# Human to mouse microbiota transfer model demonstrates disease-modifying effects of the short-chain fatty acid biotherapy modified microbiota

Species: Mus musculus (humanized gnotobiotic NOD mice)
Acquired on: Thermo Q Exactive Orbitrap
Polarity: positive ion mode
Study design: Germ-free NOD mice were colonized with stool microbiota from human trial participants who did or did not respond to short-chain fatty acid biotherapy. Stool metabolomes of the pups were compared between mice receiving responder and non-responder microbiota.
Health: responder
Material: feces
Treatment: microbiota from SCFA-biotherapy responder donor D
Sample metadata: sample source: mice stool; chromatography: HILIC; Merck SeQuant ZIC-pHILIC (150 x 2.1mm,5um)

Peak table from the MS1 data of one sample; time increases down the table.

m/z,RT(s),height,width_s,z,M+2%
141.1139,154,1.3e6,113,-,-
121.0651,173,1.2e6,36,1,-
884.5453,183,1.4e6,14,1,24
740.5156,183,1.1e6,20,1,-
554.4797,184,1.2e6,21,1,-
568.4952,185,1.1e6,23,-,-
594.5123,187,1.5e6,26,-,-
582.3794,187,1.3e6,19,-,-
592.4950,187,1.2e6,23,1,-
610.5086,188,1.4e6,24,-,-
565.3515,190,3.0e6,24,-,-
739.5003,190,1.2e6,30,-,-
684.2034,190,9.9e5,13,-,-
536.1671,191,3.4e6,13,1,38
473.4001,191,1.6e6,17,1,-
570.4834,191,1.4e6,20,-,-
554.3507,191,1.0e6,19,-,-
663.4544,192,3.6e6,15,1,13
610.1852,192,2.8e6,14,1,46
577.4829,192,1.5e6,26,-,-
551.3351,192,1.4e6,29,-,-
634.5432,192,1.1e6,20,1,-
591.4384,192,1.0e6,16,1,-
492.4339,192,8.8e5,22,-,-
436.3228,193,1.9e6,15,1,-
568.4268,193,1.1e6,33,-,-
551.4265,193,1.1e6,14,1,-
628.5160,193,1.1e6,30,-,-
575.4682,193,1.0e6,18,-,-
568.3652,193,8.8e5,21,-,-
569.4789,194,3.9e6,28,-,-
595.4932,194,1.5e6,31,1,-
566.3537,194,1.3e6,21,-,-
491.4300,195,4.7e6,20,-,-
807.5726,195,9.6e5,21,-,-
539.3347,195,9.3e5,25,-,-
433.2862,196,1.3e6,29,-,-
379.2385,196,1.1e6,22,-,-
878.5693,196,1.1e6,18,-,-
759.5724,197,1.3e6,24,-,-
790.5757,197,1.0e6,19,-,-
460.4160,197,9.7e5,25,-,-
644.5127,197,8.9e5,27,-,-
165.0912,198,2.3e6,28,-,-
792.5925,198,2.0e6,22,1,24
480.4060,198,2.0e6,24,-,-
497.3231,198,1.9e6,28,-,-
391.3218,198,1.1e6,40,-,-
602.5004,198,1.1e6,16,-,-
463.3794,199,4.1e6,35,1,-
413.3786,199,4.1e6,28,1,-
464.4109,199,2.1e6,22,1,-
399.3630,199,1.4e6,45,-,-
409.3308,199,1.2e6,18,-,-
386.3501,199,9.5e5,39,-,-
469.2938,200,4.4e6,25,-,-
493.2938,200,3.2e6,27,-,-
415.3583,200,2.9e6,24,1,-
528.3321,200,2.2e6,25,-,-
419.3526,200,1.3e6,27,-,-
760.5832,200,1.2e6,18,-,-
435.3478,200,1.2e6,28,-,-
404.2872,200,1.1e6,15,-,-
357.3012,200,4.1e6,17,-,-
346.2761,200,3.0e6,14,-,-
496.3121,200,3.0e6,20,-,-
573.4028,200,2.0e6,34,-,-
806.5696,200,1.7e6,23,-,-
338.3423,200,1.7e6,24,-,-
460.3455,200,1.7e6,34,-,-
447.3479,200,1.4e6,32,-,-
383.3318,200,1.4e6,65,-,-
526.2493,200,1.2e6,19,-,-
449.3639,200,1.1e6,29,-,-
626.5005,200,1.1e6,25,1,-
482.2604,200,8.8e5,24,-,-
427.3580,201,4.5e6,55,1,-
411.3629,201,3.7e6,41,1,-
396.3117,201,3.5e6,44,-,-
385.3476,201,3.3e6,37,-,-
422.3274,201,3.3e6,27,-,-
536.2746,201,3.1e6,43,-,-
245.2270,201,2.4e6,38,-,-
151.0763,201,2.1e6,25,-,-
782.5713,201,2.1e6,19,1,-
423.3281,201,2.0e6,50,-,-
450.3954,201,1.8e6,15,-,-
758.5702,201,1.6e6,20,-,-
447.3831,201,1.6e6,29,1,-
766.5749,201,1.3e6,17,1,-
441.3017,201,1.2e6,33,-,-
397.3478,201,1.1e6,39,-,-
425.3780,201,1.0e6,33,-,-
513.3163,201,9.6e5,23,-,-
403.2849,202,4.1e6,37,-,-
512.3054,202,2.0e6,25,-,-
328.2345,202,1.0e6,16,-,-
481.2937,202,1.0e6,22,-,-
455.2780,203,3.5e6,28,-,-
431.3531,203,3.0e6,28,1,-
479.3734,203,2.1e6,60,-,-
465.3925,203,9.9e5,35,-,-
418.2970,203,9.9e5,28,-,-
401.3424,204,3.1e6,74,-,-
470.2967,204,1.2e6,27,-,-
358.3024,204,1.1e6,8,-,-
736.5900,205,3.8e6,21,1,-
377.2674,205,3.6e6,36,-,-
339.2898,205,2.1e6,38,-,-
375.3308,205,2.0e6,19,-,-
300.2635,205,2.0e6,34,-,-
462.3621,205,1.8e6,28,-,-
733.5758,205,1.4e6,16,-,-
397.3136,205,1.3e6,75,-,-
311.2381,205,1.2e6,26,-,-
732.5586,205,1.2e6,15,-,-
345.2433,205,1.0e6,51,-,-
444.3528,205,9.1e5,32,-,-
467.2774,206,3.9e6,26,1,-
362.2700,206,2.8e6,24,1,-
467.3937,206,1.8e6,24,-,-
559.3871,206,1.2e6,23,-,-
425.3066,206,1.1e6,73,-,-
784.5856,206,1.0e6,25,-,-
485.2882,207,2.7e6,23,1,-
452.3740,207,1.9e6,65,1,-
313.2741,207,1.3e6,41,-,-
364.2855,207,1.2e6,29,-,-
494.2957,207,1.1e6,18,-,-
850.4791,207,1.0e6,28,-,-
476.3768,207,9.7e5,74,-,-
312.2541,208,3.1e6,18,-,-
446.3721,208,2.5e6,25,-,-
329.2494,208,1.9e6,24,-,-
483.2731,208,1.8e6,19,-,-
319.3042,208,1.6e6,18,-,-
343.2275,208,1.4e6,34,-,-
456.2816,208,1.1e6,22,-,-
365.2693,208,9.7e5,38,-,-
471.2733,209,4.4e6,29,1,-
354.2728,209,3.2e6,54,-,-
461.3639,209,2.3e6,33,-,-
284.2673,209,2.0e6,13,-,-
298.2741,209,1.4e6,24,-,-
453.2618,209,1.3e6,30,-,-
425.3424,209,1.3e6,42,-,-
344.2803,209,1.0e6,24,-,-
488.2756,210,3.3e6,20,-,-
537.2861,210,3.0e6,51,-,-
520.3853,210,2.3e6,30,1,-
695.3076,210,1.9e6,61,-,-
379.2850,210,1.7e6,27,-,-
509.2896,210,1.3e6,34,-,-
947.5315,210,1.2e6,35,-,-
389.3080,210,1.1e6,37,-,-
502.3162,210,9.1e5,16,-,-
347.2596,210,9.0e5,18,-,-
217.1592,210,4.4e6,62,-,-
526.3172,210,2.5e6,18,-,-
199.1699,210,2.3e6,43,-,-
443.3526,210,2.3e6,34,-,-
271.2275,210,2.3e6,15,-,-
849.4758,210,2.0e6,19,-,-
417.3371,210,1.7e6,37,-,-
288.2539,210,1.7e6,15,-,-
219.1749,210,1.6e6,65,-,-
427.3223,210,1.4e6,24,-,-
443.3173,210,1.3e6,53,-,-
457.2576,210,1.2e6,23,-,-
579.3189,210,1.1e6,23,-,-
259.1911,210,1.0e6,53,-,-
313.2565,210,9.2e5,13,-,-
363.2532,210,8.9e5,24,-,-
476.3411,210,8.8e5,26,-,-
441.2630,211,2.2e6,24,1,-
525.3097,211,1.6e6,18,-,-
265.2533,211,1.3e6,34,-,-
315.2709,211,1.2e6,28,-,-
364.3427,211,1.1e6,52,-,-
111.1171,211,1.0e6,48,-,-
301.2745,211,1.0e6,17,-,-
335.2588,211,9.4e5,19,-,-
325.2174,211,8.9e5,29,-,-
459.3478,212,2.2e6,53,-,-
570.3400,212,1.5e6,14,-,-
577.3696,212,1.0e6,8,-,-
398.3269,212,9.9e5,23,-,-
496.4013,212,9.4e5,31,-,-
285.2431,212,9.0e5,34,-,-
946.5286,213,1.9e6,26,-,-
386.2910,213,1.5e6,29,-,-
279.1593,213,1.3e6,88,-,-
838.6728,213,1.1e6,32,-,-
489.2796,213,1.1e6,21,-,-
269.2118,213,1.1e6,48,-,-
450.2952,213,9.5e5,22,-,-
325.2380,214,1.9e6,20,-,-
331.2666,214,1.3e6,24,-,-
301.2170,214,1.3e6,30,-,-
488.9799,214,1.2e6,18,-,-
380.2814,214,1.2e6,14,-,-
429.3392,214,1.0e6,36,-,-
428.2156,214,1.0e6,19,-,-
314.3061,214,9.4e5,38,-,-
118.0654,214,9.4e5,31,-,-
282.2797,215,1.4e6,59,-,-
702.9399,215,1.3e6,17,-,-
548.3534,216,2.0e6,23,-,-
660.5046,216,1.8e6,27,-,-
433.2417,216,1.7e6,37,-,-
478.3559,216,1.1e6,31,-,-
746.4646,216,1.1e6,47,-,-
599.3412,216,9.9e5,17,-,-
261.2218,217,2.6e6,27,-,-
514.2913,217,2.3e6,28,-,-
543.2823,217,1.8e6,30,-,-
378.2668,217,1.5e6,38,-,-
414.1957,217,1.4e6,30,-,-
371.2791,217,1.4e6,28,-,-
458.2287,217,1.2e6,23,-,-
402.3450,217,1.1e6,60,-,-
109.1015,217,1.1e6,61,-,-
533.0061,217,9.9e5,22,-,-
494.3850,217,9.7e5,21,-,-
351.2532,218,4.4e6,43,1,-
328.2501,218,2.3e6,25,-,-
384.1847,218,2.2e6,13,-,-
534.3654,218,1.7e6,43,-,-
502.3526,218,1.3e6,30,-,-
503.6553,218,1.1e6,19,-,-
459.6287,218,1.0e6,10,-,-
696.3115,218,9.8e5,30,-,-
518.6650,218,8.8e5,22,-,-
275.2011,219,2.3e6,78,-,-
415.2125,219,2.1e6,49,-,-
364.1583,219,1.3e6,15,-,-
123.1171,219,1.2e6,21,-,-
313.2380,220,3.5e6,40,-,-
277.1807,220,1.9e6,16,-,-
441.3381,220,1.9e6,42,-,-
636.3999,220,1.7e6,38,-,-
431.3158,220,1.6e6,68,-,-
475.3425,220,1.5e6,71,-,-
724.4507,220,1.4e6,23,-,-
417.2982,220,1.1e6,18,-,-
547.3504,220,3.6e6,28,-,-
545.3384,220,2.5e6,52,-,-
376.2601,220,2.4e6,38,-,-
498.2862,220,2.3e6,69,-,-
337.2378,220,2.0e6,70,-,-
369.2636,220,1.6e6,36,-,-
571.3518,220,1.4e6,37,-,-
313.2014,220,1.1e6,10,-,-
149.0968,220,1.1e6,70,-,-
189.1281,220,1.1e6,64,-,-
746.9660,220,9.2e5,13,-,-
333.2832,221,2.4e6,14,-,-
388.3067,221,2.4e6,52,-,-
501.3081,221,2.2e6,21,-,-
570.3542,221,1.7e6,11,-,-
555.2818,221,1.4e6,20,-,-
648.5141,221,1.3e6,25,-,-
586.2980,221,1.2e6,8,-,-
322.2746,221,1.2e6,71,-,-
439.3219,221,1.0e6,37,-,-
517.3000,221,1.0e6,16,-,-
542.4071,221,9.9e5,33,-,-
416.2541,221,9.9e5,7,-,-
173.1179,221,9.1e5,35,-,-
494.3518,221,8.9e5,24,-,-
488.2397,222,3.0e6,15,-,-
295.1913,222,2.1e6,14,-,-
396.2752,222,1.6e6,17,-,-
474.3001,222,1.3e6,25,-,-
514.3674,222,1.2e6,24,-,-
615.3406,222,1.1e6,11,1,-
507.3678,222,1.1e6,58,-,-
456.3183,222,9.9e5,13,-,-
235.1699,223,3.2e6,69,-,-
492.3695,223,1.2e6,11,-,-
191.1074,223,1.1e6,80,-,-
459.3127,223,9.9e5,62,-,-
493.3530,223,9.8e5,30,-,-
473.3278,223,9.7e5,67,-,-
367.2481,223,9.3e5,41,-,-
155.1071,223,9.2e5,21,-,-
177.0552,224,1.5e6,30,-,-
636.9001,224,9.1e5,27,-,-
475.3063,224,8.9e5,14,-,-
287.2224,225,2.8e6,59,-,-
301.2936,225,2.1e6,67,-,-
557.2970,225,1.9e6,24,-,-
149.0237,225,1.7e6,34,-,-
318.2728,225,1.6e6,16,-,-
159.0657,225,1.6e6,17,-,-
223.1699,225,9.8e5,54,-,-
280.2639,225,9.6e5,71,-,-
527.2911,226,1.0e6,18,-,-
647.5103,227,2.5e6,34,-,-
550.3437,227,2.4e6,21,-,-
599.3420,227,8.9e5,5,-,-
334.2963,228,1.9e6,22,-,-
460.2437,228,1.3e6,35,-,-
398.3271,228,1.1e6,36,-,-
265.1804,228,1.1e6,40,-,-
554.3418,228,1.1e6,30,-,-
526.2908,229,2.5e6,48,-,-
319.1906,229,1.6e6,14,-,-
680.4232,229,1.3e6,29,-,-
586.2978,229,1.2e6,8,-,-
223.0971,229,1.1e6,18,-,-
489.3119,229,3.8e6,24,-,-
658.4126,229,1.7e6,35,-,-
602.3089,229,1.0e6,27,-,-
582.3080,229,9.9e5,4,-,-
251.2010,229,9.0e5,30,-,-
553.3407,230,2.3e6,54,-,-
541.2670,230,1.9e6,14,-,-
282.2516,230,1.4e6,36,-,-
634.3556,230,1.2e6,25,-,-
614.8874,230,9.7e5,21,-,-
448.2487,230,9.4e5,20,-,-
158.1544,231,3.3e6,25,-,-
484.2689,231,2.5e6,20,-,-
457.3323,231,1.8e6,40,-,-
508.3727,231,1.5e6,46,-,-
378.2362,231,1.2e6,30,-,-
530.3707,231,1.1e6,35,-,-
221.1543,231,9.5e5,44,-,-
341.2112,231,8.7e5,24,-,-
358.1322,232,1.3e6,18,-,-
574.4016,232,9.6e5,56,-,-
272.2590,232,8.8e5,29,-,-
286.2746,233,2.7e6,68,-,-
561.2924,233,1.3e6,19,-,-
658.9134,233,1.2e6,27,-,-
724.9527,233,1.2e6,30,-,-
559.3127,233,9.7e5,30,-,-
494.3862,233,9.3e5,13,-,-
428.2165,233,9.3e5,21,-,-
570.3595,234,2.6e6,49,-,-
464.3144,234,2.5e6,52,-,-
346.1687,234,2.3e6,31,-,-
633.3540,234,2.1e6,27,-,-
477.3577,234,1.3e6,51,-,-
551.3426,234,9.0e5,20,-,-
488.9799,235,9.5e5,8,-,-
233.1542,236,2.7e6,66,-,-
228.1963,236,2.1e6,32,-,-
533.0055,236,1.6e6,5,-,-
316.3217,236,1.3e6,58,-,-
828.5170,236,9.4e5,37,-,-
119.0859,236,8.9e5,42,-,-
151.0969,237,2.4e6,18,-,-
482.3246,237,2.3e6,57,-,-
504.3700,237,1.8e6,52,-,-
445.2896,237,1.6e6,19,-,-
406.2349,237,1.5e6,16,-,-
423.2752,237,1.5e6,14,-,-
487.3427,237,1.4e6,60,-,-
558.4005,237,1.3e6,44,-,-
525.2723,238,2.1e6,19,-,-
271.2277,238,2.0e6,18,-,-
546.3563,238,2.0e6,32,-,-
344.1530,238,2.0e6,35,-,-
589.3022,238,1.8e6,29,1,-
303.2307,238,1.8e6,37,-,-
217.1076,238,1.6e6,24,-,-
317.2115,238,8.9e5,30,-,-
503.3368,239,1.0e6,14,-,-
559.3859,239,8.8e5,17,-,-
542.3258,239,3.0e6,48,-,-
506.3584,239,1.5e6,38,-,-
466.3262,239,1.4e6,61,-,-
587.3050,239,1.2e6,30,-,-
508.3378,239,1.0e6,42,-,-
430.2788,239,9.6e5,9,-,-
454.2622,239,9.5e5,35,-,-
556.3853,239,9.5e5,35,-,-
234.1492,240,2.7e6,21,-,-
500.2762,240,2.4e6,29,-,-
289.2381,240,2.1e6,13,-,-
476.2769,240,1.8e6,50,-,-
534.2994,240,1.2e6,25,-,-
407.2805,240,9.4e5,5,-,-
502.2925,241,4.2e6,52,1,-
438.2995,241,3.0e6,51,-,-
518.3260,241,1.6e6,14,-,-
652.4129,241,1.5e6,26,-,-
233.1323,241,1.2e6,23,-,-
234.1345,241,1.1e6,19,-,-
305.2501,242,1.7e6,76,-,-
253.2167,242,1.7e6,20,-,-
401.2661,242,1.4e6,33,-,-
614.3860,242,1.4e6,54,-,-
510.3538,242,1.2e6,46,-,-
548.2972,242,9.6e5,36,-,-
343.2848,242,9.4e5,16,-,-
163.1333,243,3.2e6,20,-,-
363.1956,243,3.0e6,29,-,-
